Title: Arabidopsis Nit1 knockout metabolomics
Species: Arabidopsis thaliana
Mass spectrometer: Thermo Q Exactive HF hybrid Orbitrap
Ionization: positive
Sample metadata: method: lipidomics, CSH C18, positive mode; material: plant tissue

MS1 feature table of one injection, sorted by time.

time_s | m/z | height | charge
426 | 233.1125 | 6.4e5 | -
427 | 789.6160 | 3.0e6 | 1
427 | 749.6233 | 2.4e6 | 1
427 | 617.6031 | 8.3e5 | 1
427 | 767.6352 | 4.9e5 | 1
427 | 798.6408 | 4.5e6 | 1
427 | 803.5967 | 2.9e6 | 1
427 | 746.6099 | 1.5e6 | -
427 | 434.8253 | 6.0e5 | 2
428 | 828.7601 | 8.1e5 | -
429 | 160.0230 | 6.2e5 | -
429 | 827.7404 | 5.8e5 | -
430 | 697.6295 | 1.2e6 | 1
430 | 680.7039 | 8.1e5 | 1
430 | 829.7647 | 5.5e5 | 1
430 | 366.2643 | 1.7e6 | -
430 | 845.6278 | 1.5e6 | 1
430 | 1057.7333 | 1.4e6 | 1
431 | 1052.7785 | 1.0e6 | 1
431 | 470.4364 | 1.8e6 | 1
431 | 163.1330 | 1.6e6 | -
431 | 688.6233 | 5.3e5 | -
432 | 787.6009 | 4.9e6 | 1
432 | 840.6729 | 2.3e6 | 1
432 | 666.6402 | 1.6e6 | 1
432 | 448.8410 | 9.4e5 | 2
432 | 764.6359 | 6.2e5 | -
432 | 810.6773 | 6.1e5 | 1
433 | 640.6245 | 2.0e6 | 1
433 | 219.0478 | 7.5e5 | -
433 | 896.6743 | 5.9e5 | 1
434 | 852.6738 | 1.1e6 | 1
434 | 1044.7703 | 6.9e5 | -
434 | 765.6170 | 1.9e6 | 1
434 | 652.6249 | 7.1e5 | -
434 | 909.5278 | 7.5e5 | -
434 | 878.7200 | 6.4e5 | -
435 | 593.2767 | 8.9e5 | 1
435 | 812.5594 | 8.2e5 | -
435 | 896.5626 | 5.7e5 | -
436 | 218.1470 | 4.5e6 | -
436 | 903.8779 | 1.4e6 | -
436 | 840.9715 | 1.4e6 | -
436 | 870.5651 | 1.2e6 | -
436 | 784.5482 | 9.4e5 | 1
436 | 864.5165 | 6.9e5 | -
436 | 878.6692 | 5.0e5 | -
436 | 850.5981 | 1.9e6 | -
436 | 856.5494 | 1.5e6 | 1
436 | 304.2078 | 1.0e6 | -
436 | 708.6512 | 9.8e5 | -
436 | 813.5670 | 9.8e5 | -
436 | 871.1032 | 9.1e5 | -
437 | 903.8985 | 8.1e5 | -
437 | 840.9580 | 7.3e5 | -
438 | 425.8018 | 2.0e6 | -
438 | 828.6905 | 1.7e6 | 1
438 | 851.5986 | 9.0e5 | -
438 | 381.3157 | 7.1e5 | -
438 | 868.6449 | 6.5e5 | -
438 | 705.6204 | 6.2e5 | -
438 | 407.3677 | 4.9e5 | -
438 | 219.0478 | 9.1e5 | -
438 | 581.4939 | 5.7e5 | -
438 | 214.0740 | 5.6e5 | -
438 | 979.7554 | 5.2e5 | -
439 | 882.6444 | 2.6e6 | 1
439 | 620.5769 | 2.0e6 | 1
439 | 704.6172 | 1.5e6 | -
439 | 426.3036 | 1.1e6 | -
439 | 816.7240 | 9.5e5 | 1
439 | 765.6911 | 6.1e5 | 1
439 | 424.7940 | 5.9e5 | -
440 | 805.6841 | 1.5e6 | 1
440 | 840.6461 | 6.4e5 | -
440 | 749.6895 | 6.2e5 | -
440 | 732.6660 | 5.5e5 | 1
440 | 720.6306 | 5.4e5 | -
440 | 214.1017 | 1.2e6 | -
440 | 214.1062 | 5.0e5 | -
441 | 787.6012 | 5.1e6 | 1
441 | 898.7363 | 1.4e6 | -
441 | 920.7181 | 8.9e5 | 1
441 | 475.4306 | 5.2e5 | 1
441 | 653.5645 | 5.0e5 | 1
441 | 214.0803 | 1.4e6 | -
441 | 229.1225 | 5.6e5 | -
442 | 814.6328 | 2.1e6 | 1
442 | 595.6508 | 1.5e6 | 1
442 | 608.5414 | 1.4e6 | 1
442 | 721.5969 | 1.1e6 | 1
442 | 901.5481 | 7.4e5 | 1
442 | 899.7390 | 6.6e5 | 1
442 | 530.5280 | 5.6e5 | 1
443 | 859.6435 | 4.2e6 | 1
443 | 765.6181 | 2.0e6 | 1
443 | 510.5525 | 1.1e6 | -
443 | 798.6417 | 7.4e5 | -
443 | 209.0810 | 7.3e5 | -
443 | 627.5507 | 7.2e5 | 1
443 | 810.6777 | 5.2e5 | 1
444 | 710.6667 | 4.3e6 | 1
444 | 819.6269 | 1.1e6 | 1
445 | 797.6446 | 7.3e5 | -
445 | 208.0567 | 6.6e5 | -
445 | 883.2513 | 6.4e5 | -
445 | 208.3068 | 5.2e5 | -
445 | 859.2521 | 7.7e5 | -
445 | 1072.7708 | 1.5e6 | 1
445 | 860.2521 | 7.4e5 | -
445 | 884.2530 | 7.3e5 | 1
446 | 808.5496 | 5.0e6 | 1
446 | 217.8896 | 4.5e6 | 2
446 | 397.3833 | 4.2e6 | 1
446 | 218.1403 | 2.8e6 | -
446 | 217.8964 | 2.7e6 | 2
446 | 218.1471 | 1.7e6 | -
446 | 621.5344 | 1.1e6 | -
446 | 304.2105 | 7.5e5 | -
446 | 598.5491 | 7.1e5 | -
446 | 593.2770 | 6.1e5 | 1
446 | 840.9695 | 5.2e5 | -
446 | 686.6691 | 5.1e5 | -
446 | 903.8789 | 4.9e5 | -
446 | 341.3056 | 1.1e6 | 1
446 | 327.3050 | 7.0e5 | -
446 | 754.6506 | 6.9e5 | -
446 | 313.2893 | 5.3e5 | -
447 | 313.2739 | 1.2e6 | -
447 | 259.2424 | 7.5e5 | -
447 | 171.1493 | 5.9e5 | -
447 | 217.1952 | 1.5e6 | -
447 | 353.3208 | 5.8e5 | -
447 | 285.2580 | 5.7e5 | -
447 | 177.1640 | 5.7e5 | -
447 | 163.1483 | 4.9e5 | -
448 | 597.5455 | 1.2e6 | -
448 | 674.6096 | 1.2e6 | 1
448 | 162.1490 | 2.4e6 | -
448 | 409.3833 | 2.1e6 | 1
448 | 341.3206 | 1.4e6 | -
448 | 657.5824 | 1.3e6 | -
448 | 205.1954 | 1.0e6 | -
448 | 189.1640 | 8.9e5 | -
448 | 214.0743 | 5.3e5 | -
448 | 896.5645 | 5.1e5 | -
448 | 721.5966 | 5.2e6 | 1
448 | 716.6409 | 4.2e6 | 1
448 | 747.6815 | 4.0e6 | 1
448 | 1046.7729 | 2.5e6 | -
448 | 816.7236 | 2.2e6 | 1
448 | 162.1534 | 1.6e6 | -
448 | 800.7275 | 1.4e6 | 1
448 | 805.6839 | 1.3e6 | 1
448 | 162.3998 | 1.2e6 | -
448 | 1026.7752 | 1.2e6 | 1
448 | 404.7784 | 1.1e6 | 2
448 | 463.4305 | 1.1e6 | 1
448 | 191.1796 | 1.1e6 | -
448 | 653.5635 | 1.0e6 | 1
448 | 395.3678 | 9.4e5 | -
448 | 531.4931 | 9.2e5 | 1
448 | 575.5037 | 9.0e5 | -
448 | 203.1797 | 8.9e5 | -
448 | 640.5885 | 8.8e5 | 1
448 | 477.4467 | 8.5e5 | -
448 | 191.0705 | 8.4e5 | -
448 | 162.4041 | 7.9e5 | -
448 | 1000.7587 | 7.6e5 | 1
448 | 245.2268 | 7.5e5 | -
448 | 273.2581 | 7.2e5 | -
448 | 543.4929 | 7.1e5 | -
448 | 339.3053 | 7.0e5 | -
448 | 231.2109 | 6.5e5 | -
448 | 381.3519 | 6.4e5 | -
448 | 479.3932 | 6.1e5 | -
448 | 909.5290 | 6.0e5 | -
448 | 342.3240 | 5.9e5 | -
448 | 573.4885 | 5.7e5 | -
448 | 770.6448 | 5.5e5 | 1
448 | 900.6695 | 5.4e5 | -
448 | 570.5257 | 5.4e5 | -
448 | 766.6934 | 5.1e5 | -
448 | 407.3677 | 5.0e5 | -
448 | 257.2267 | 4.9e5 | -
450 | 870.6963 | 3.4e6 | 1
450 | 1052.7318 | 1.7e6 | -
450 | 789.6148 | 1.5e6 | 1
450 | 1047.7756 | 1.3e6 | -
450 | 763.6762 | 1.1e6 | 1
450 | 798.7132 | 8.8e5 | 1
451 | 1051.7286 | 2.7e6 | -
451 | 646.5933 | 2.4e6 | 1
451 | 692.6567 | 2.0e6 | 1
451 | 413.2668 | 1.4e6 | 1
451 | 666.6048 | 1.2e6 | 1
451 | 647.4600 | 1.1e6 | 1
451 | 830.6668 | 1.1e6 | 1
451 | 714.6386 | 9.8e5 | 1
451 | 1007.7184 | 8.0e5 | 1
